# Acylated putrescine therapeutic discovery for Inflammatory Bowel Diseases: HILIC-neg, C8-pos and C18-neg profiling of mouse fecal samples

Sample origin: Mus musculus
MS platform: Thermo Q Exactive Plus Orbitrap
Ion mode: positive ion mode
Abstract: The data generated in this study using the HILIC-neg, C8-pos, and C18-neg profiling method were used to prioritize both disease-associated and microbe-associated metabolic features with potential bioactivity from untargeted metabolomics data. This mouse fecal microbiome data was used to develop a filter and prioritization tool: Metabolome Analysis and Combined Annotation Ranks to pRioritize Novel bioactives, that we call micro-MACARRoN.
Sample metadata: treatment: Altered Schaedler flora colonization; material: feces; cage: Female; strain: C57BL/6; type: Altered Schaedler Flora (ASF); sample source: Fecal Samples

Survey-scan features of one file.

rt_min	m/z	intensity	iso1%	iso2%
0.49	449.154	9.5e5	24	8
0.56	251.160	9.8e5	11	1
0.56	297.107	5.2e5	14	-
0.56	294.167	3.7e5	13	-
0.56	510.180	2.5e5	21	-
0.57	252.045	6.7e5	10	7
0.57	348.127	3.0e5	15	-
0.57	392.179	2.2e5	14	-
0.57	313.081	2.0e5	-	-
0.57	357.250	7.0e5	18	-
0.57	309.166	3.1e5	15	-
0.57	260.172	2.3e5	12	-
0.58	346.090	9.0e5	-	-
0.58	464.188	5.3e5	25	-
0.58	226.951	5.2e5	-	-
0.58	262.069	4.8e5	-	-
0.58	259.069	3.5e5	10	8
0.58	240.967	2.7e5	-	-
0.58	244.140	6.3e5	11	-
0.58	266.160	6.1e5	13	-
0.59	527.159	7.8e5	20	-
0.59	301.151	5.3e5	11	-
0.59	319.162	4.2e5	-	-
0.59	258.156	4.0e5	9	-
0.59	491.247	3.8e5	23	-
0.59	454.204	2.3e5	-	-
0.59	227.079	9.9e5	-	-
0.59	246.095	9.2e5	10	-
0.59	228.146	8.4e5	-	-
0.59	243.095	6.6e5	14	-
0.59	225.132	2.6e5	-	-
0.60	236.149	8.6e5	10	-
0.60	356.218	8.2e5	18	-
0.60	522.203	6.9e5	20	-
0.60	280.092	6.6e5	-	-
0.60	258.110	4.4e5	-	-
0.60	258.131	2.9e5	-	-
0.60	343.091	2.7e5	-	-
0.60	312.105	1.1e6	12	9
0.60	328.079	6.1e5	15	-
0.60	437.127	4.4e5	-	-
0.60	341.111	3.8e5	-	-
0.60	365.105	3.1e5	-	-
0.60	325.113	2.9e5	-	-
0.60	313.137	2.9e5	-	-
0.60	293.084	2.5e5	-	-
0.60	530.152	2.3e5	-	-
0.60	229.130	1.9e5	-	-
0.61	303.119	3.1e5	-	-
0.61	305.135	2.8e5	-	-
0.61	314.121	2.5e5	-	-
0.61	353.171	2.5e5	-	-
0.61	246.134	2.3e5	-	-
0.61	248.149	2.3e5	-	-
0.61	266.075	1.9e5	-	-
0.61	267.134	1.0e6	17	-
0.61	342.140	8.5e5	13	-
0.61	398.229	8.2e5	23	-
0.61	264.144	6.7e5	-	-
0.61	260.053	6.5e5	-	-
0.61	325.137	6.2e5	-	-
0.61	266.186	6.0e5	15	-
0.61	327.095	4.9e5	-	-
0.61	269.150	4.8e5	-	-
0.61	320.172	4.3e5	-	-
0.61	393.169	3.7e5	24	-
0.61	313.176	3.1e5	-	-
0.61	274.092	2.9e5	-	-
0.61	305.085	2.8e5	-	-
0.61	237.160	2.7e5	-	-
0.61	304.166	2.4e5	-	-
0.61	340.223	1.9e5	-	-
0.62	281.150	8.1e5	-	-
0.62	256.177	8.0e5	12	-
0.62	327.116	7.9e5	-	-
0.62	539.323	6.7e5	30	-
0.62	511.292	5.6e5	34	-
0.62	289.139	5.2e5	-	-
0.62	271.140	5.0e5	-	-
0.62	317.150	3.6e5	25	-
0.62	240.123	3.5e5	-	-
0.62	354.155	3.5e5	-	-
0.62	281.186	3.5e5	-	-
0.62	257.101	3.4e5	-	-
0.62	335.095	3.3e5	-	-
0.62	299.160	3.2e5	-	-
0.62	294.181	3.2e5	-	-
0.62	251.137	3.1e5	-	-
0.62	337.176	3.1e5	-	-
0.62	330.155	2.8e5	29	-
0.62	283.165	2.6e5	-	-
0.62	476.195	2.6e5	-	-
0.62	233.063	2.4e5	-	-
0.62	237.135	2.2e5	-	-
0.62	263.074	2.1e5	-	-
0.62	266.096	2.0e5	-	-
0.62	258.095	2.0e5	-	-
0.62	315.171	2.0e5	-	-
0.62	265.191	1.9e5	-	-
0.62	460.221	9.7e5	27	-
0.62	226.155	6.8e5	15	-
0.62	494.211	5.5e5	-	-
0.62	287.143	4.7e5	-	-
0.62	306.181	3.9e5	-	-
0.62	281.112	3.6e5	-	-
0.62	291.134	3.5e5	28	-
0.62	472.145	2.4e5	-	-
0.62	283.140	2.0e5	-	-
0.62	396.213	2.0e5	-	-
0.62	470.187	1.9e5	-	-
0.63	295.127	5.3e5	-	-
0.63	228.084	4.3e5	-	-
0.63	247.079	1.9e5	-	-
0.64	242.158	5.4e5	-	-
0.64	291.095	2.3e5	-	-
0.65	252.084	4.3e5	-	-
0.65	234.085	3.9e5	-	-
0.65	269.112	3.8e5	-	-
0.65	286.069	4.6e5	-	-
0.66	267.084	2.4e5	-	-
0.66	449.154	2.1e5	-	-
0.66	248.101	5.9e5	-	-
0.66	300.144	4.3e5	-	-
0.66	268.117	2.6e5	-	-
0.66	224.113	2.4e5	-	-
0.66	509.276	2.1e5	-	-
0.66	307.127	2.0e5	-	-
0.66	293.111	1.9e5	-	-
0.67	284.197	5.8e5	-	-
0.67	303.155	3.1e5	-	-
0.67	249.085	5.6e5	-	-
0.67	307.165	3.5e5	-	-
0.67	228.106	2.2e5	-	-
0.67	285.156	2.2e5	-	-
0.67	226.119	2.2e5	-	-
0.68	312.112	9.8e5	-	-
0.68	230.103	6.9e5	-	-
0.68	334.093	3.2e5	-	-
0.68	298.090	3.3e5	-	-
0.68	272.125	3.1e5	-	-
0.68	238.107	2.2e5	-	-
0.69	265.155	1.0e6	-	-
0.69	242.100	9.6e5	-	-
0.69	322.213	8.6e5	-	-
0.69	326.208	6.5e5	-	-
0.69	375.191	4.9e5	37	51
0.69	311.160	4.0e5	-	-
0.69	344.228	4.0e5	-	-
0.69	346.137	3.2e5	-	-
0.69	402.234	3.0e5	-	-
0.69	279.171	3.0e5	-	-
0.69	328.140	2.9e5	-	-
0.69	469.294	2.8e5	-	-
0.69	498.310	2.7e5	-	-
0.69	237.124	2.7e5	-	-
0.69	345.186	2.6e5	-	-
0.69	421.208	2.6e5	-	-
0.69	378.203	2.5e5	-	-
0.69	334.161	2.5e5	-	-
0.69	510.235	2.5e5	-	-
0.69	245.100	2.4e5	-	-
0.69	273.145	2.4e5	-	-
0.69	326.161	2.3e5	-	-
0.69	290.123	2.3e5	-	-
0.69	251.150	2.2e5	-	-
0.69	378.166	2.1e5	-	-
0.69	253.166	2.0e5	-	-
0.69	346.198	2.0e5	-	-
0.69	249.160	1.9e5	-	-
0.69	407.229	1.1e6	-	-
0.69	359.164	1.0e6	20	-
0.69	521.160	9.7e5	28	-
0.69	306.264	8.3e5	-	-
0.69	324.156	7.9e5	-	-
0.69	269.132	7.8e5	-	-
0.69	232.155	7.6e5	-	-
0.69	286.140	7.3e5	-	-
0.69	476.307	7.3e5	29	-
0.69	518.262	7.3e5	34	-
0.69	297.145	6.9e5	-	-
0.69	539.324	6.9e5	53	-
0.69	247.129	5.9e5	-	-
0.69	362.208	5.8e5	-	-
0.69	358.197	5.5e5	-	-
0.69	350.207	5.5e5	-	-
0.69	263.139	5.5e5	-	-
0.69	288.254	5.2e5	-	-
0.69	352.223	4.5e5	-	-
0.69	318.166	4.5e5	-	-
0.69	239.139	4.4e5	-	-
0.69	239.149	4.2e5	-	-
0.69	335.160	4.2e5	-	-
0.69	606.370	4.1e5	65	-
0.69	328.223	4.1e5	-	-
0.69	357.213	3.9e5	-	-
0.69	276.144	3.8e5	-	-
0.69	435.166	3.8e5	-	-
0.69	261.145	3.8e5	-	-
0.69	253.155	3.8e5	-	-
0.69	334.213	3.7e5	-	-
0.69	562.344	3.7e5	-	-
0.69	361.173	3.6e5	-	-
0.69	437.096	3.5e5	-	-
0.69	344.182	3.5e5	-	-
0.69	584.358	3.4e5	-	-
0.69	286.176	3.4e5	-	-
0.69	397.208	3.4e5	-	-
0.69	244.118	3.3e5	-	-
0.69	322.176	3.3e5	-	-
0.69	343.161	3.3e5	-	-
0.69	352.187	3.3e5	-	-
0.69	338.171	3.2e5	-	-
0.69	242.187	3.2e5	-	-
0.69	350.171	3.1e5	-	-
0.69	235.144	3.1e5	-	-
0.69	309.181	3.1e5	-	-
0.69	296.160	3.0e5	-	-
0.69	446.261	3.0e5	-	-
0.69	266.124	2.9e5	-	-
0.69	344.198	2.9e5	-	-
0.69	316.187	2.9e5	-	-
0.69	383.193	2.9e5	-	-
0.69	334.176	2.9e5	-	-
0.69	288.192	2.8e5	-	-
0.69	231.121	2.8e5	-	-
0.69	332.218	2.8e5	-	-
0.69	446.228	2.8e5	-	-
0.69	401.204	2.6e5	-	-
0.69	345.213	2.6e5	-	-
0.69	229.105	2.6e5	-	-
0.69	251.176	2.6e5	-	-
0.69	312.155	2.5e5	-	-
0.69	491.149	2.4e5	-	-
0.69	393.224	2.4e5	-	-
0.69	277.155	2.4e5	-	-
0.69	332.182	2.4e5	-	-
0.69	259.129	2.4e5	-	-
0.69	342.166	2.4e5	-	-
0.69	354.184	2.3e5	-	-
0.69	445.288	2.3e5	-	-
0.69	341.156	2.3e5	-	-
0.69	351.155	2.3e5	-	-
0.69	372.168	2.3e5	-	-
0.69	293.186	2.2e5	-	-
0.69	275.139	2.2e5	-	-
0.69	305.150	2.2e5	-	-
0.69	349.176	2.2e5	-	-
0.69	305.161	2.1e5	-	-
0.69	435.236	2.1e5	-	-
0.69	264.171	2.1e5	-	-
0.69	301.119	2.1e5	-	-
0.69	348.192	2.1e5	-	-
0.69	283.108	2.0e5	-	-
0.69	393.213	2.0e5	-	-
0.69	403.220	2.0e5	-	-
0.69	233.150	1.9e5	-	-
0.69	292.248	1.2e6	17	-
0.69	505.280	1.1e6	26	-
0.69	303.134	9.7e5	-	-
0.69	260.222	9.5e5	-	-
0.69	448.205	8.4e5	-	-
0.69	520.334	7.8e5	34	-
0.69	531.311	7.5e5	32	-
0.69	564.360	7.2e5	26	-
0.69	647.395	7.0e5	37	-
0.69	388.255	6.5e5	-	-
0.69	294.155	6.5e5	-	-
0.69	321.218	6.4e5	-	-
0.69	326.171	6.3e5	-	-
0.69	432.281	6.1e5	-	-
0.69	479.159	6.0e5	-	-
0.69	367.150	6.0e5	-	-
0.69	225.124	5.8e5	-	-
0.69	453.344	5.7e5	-	-
0.69	320.197	4.9e5	-	-
0.69	357.179	4.8e5	-	-
0.69	354.202	4.7e5	-	-
0.69	535.276	4.6e5	-	-
0.69	611.267	4.6e5	-	-
0.69	290.160	4.6e5	-	-
0.69	300.156	4.6e5	-	-
0.69	279.134	4.4e5	-	-
0.69	229.118	4.3e5	-	-
0.69	608.386	4.3e5	-	-
0.69	368.218	4.3e5	-	-
0.69	243.134	4.3e5	-	-
0.69	340.187	4.3e5	-	-
0.69	300.192	4.2e5	-	-
0.69	628.384	4.2e5	48	-
0.69	529.295	4.1e5	-	-
0.69	323.160	4.1e5	-	-
0.69	276.108	4.1e5	-	-
0.69	339.155	3.9e5	-	-
0.69	336.192	3.9e5	-	-
0.69	672.410	3.9e5	52	-
0.69	454.285	3.8e5	71	-
0.69	879.382	3.8e5	-	-
0.69	330.166	3.8e5	-	-
0.69	360.192	3.6e5	-	-
0.69	391.208	3.5e5	-	-
0.69	474.292	3.5e5	-	-
0.69	357.148	3.5e5	-	-
0.69	258.207	3.5e5	-	-
0.69	359.229	3.4e5	-	-
0.69	395.204	3.4e5	-	-
0.69	242.150	3.4e5	-	-
0.69	458.297	3.4e5	-	-
0.69	316.151	3.3e5	-	-
0.69	333.145	3.3e5	-	-
0.69	410.175	3.3e5	-	-
0.69	430.266	3.3e5	-	-
0.69	332.198	3.3e5	-	-
0.69	376.223	3.2e5	-	-
0.69	444.281	3.2e5	-	-
0.69	371.194	3.1e5	-	-
0.69	309.145	3.1e5	-	-
0.69	439.185	3.1e5	-	-
0.69	365.192	3.1e5	-	-
0.69	319.202	3.1e5	-	-
0.69	231.171	3.1e5	-	-
0.69	414.202	3.0e5	-	-
0.69	694.423	3.0e5	-	-
0.69	409.245	2.9e5	-	-
0.69	366.181	2.9e5	-	-
0.69	419.191	2.9e5	-	-
0.69	427.219	2.9e5	-	-
0.69	483.636	2.9e5	88	-
0.69	488.308	2.8e5	-	-
0.69	546.294	2.8e5	-	-
0.69	293.150	2.8e5	-	-
0.69	439.609	2.8e5	-	-
0.69	346.213	2.8e5	-	-
0.69	228.069	2.7e5	-	-
0.69	336.202	2.7e5	-	-
0.69	449.203	2.7e5	-	-
0.69	254.103	2.6e5	-	-
0.69	317.113	2.5e5	-	-
0.69	283.128	2.5e5	-	-
0.69	226.192	2.5e5	-	-
0.69	321.145	2.5e5	-	-
0.69	267.170	2.5e5	-	-
0.69	349.140	2.5e5	-	-
0.69	316.223	2.5e5	-	-
0.69	417.235	2.5e5	-	-
0.69	263.103	2.5e5	-	-
0.69	256.191	2.5e5	-	-
0.69	465.271	2.5e5	-	-
0.69	455.250	2.5e5	-	-
0.69	343.198	2.4e5	-	-
0.69	355.187	2.4e5	-	-
0.69	325.176	2.4e5	-	-
0.69	568.279	2.4e5	-	-
0.69	392.181	2.4e5	-	-
0.69	416.250	2.4e5	-	-
0.69	281.092	2.3e5	-	-
0.69	300.202	2.3e5	-	-
0.69	394.197	2.3e5	-	-
0.69	519.282	2.3e5	-	-
0.69	338.124	2.2e5	-	-
0.69	308.122	2.2e5	-	-
0.69	421.244	2.2e5	-	-
0.69	384.193	2.2e5	-	-
0.69	414.236	2.2e5	-	-
0.69	312.192	2.1e5	-	-
0.69	223.154	2.1e5	-	-
0.69	585.313	2.1e5	-	-
0.69	276.217	2.1e5	-	-
0.69	341.171	2.1e5	-	-
0.69	286.238	2.1e5	-	-
0.69	376.186	2.1e5	-	-
0.69	404.229	2.0e5	-	-
0.69	342.155	2.0e5	-	-
0.69	318.203	2.0e5	-	-
0.69	330.203	1.9e5	-	-
0.69	221.165	1.9e5	-	-
0.69	336.228	1.9e5	-	-
0.70	538.282	1.1e6	42	-
0.70	563.322	7.8e5	-	-
0.70	477.271	7.7e5	-	-
0.70	430.211	7.6e5	45	-
0.70	324.192	7.3e5	-	-
0.70	462.268	7.1e5	-	-
0.70	488.253	6.8e5	-	-
0.70	319.128	6.5e5	-	-
0.70	338.208	5.9e5	-	-
0.70	304.151	5.6e5	-	-
0.70	514.285	5.6e5	-	-
0.70	255.134	5.3e5	-	-
0.70	532.295	4.8e5	-	-
0.70	549.323	4.6e5	-	-
0.70	401.160	4.6e5	-	-
0.70	498.261	4.4e5	-	-
0.70	304.176	4.3e5	-	-
0.70	650.396	3.6e5	-	-
0.70	392.218	3.5e5	-	-
0.70	496.274	3.5e5	-	-
0.70	600.292	3.4e5	-	-
0.70	366.203	3.4e5	-	-
0.70	399.261	3.4e5	-	-
0.70	652.413	3.4e5	-	-
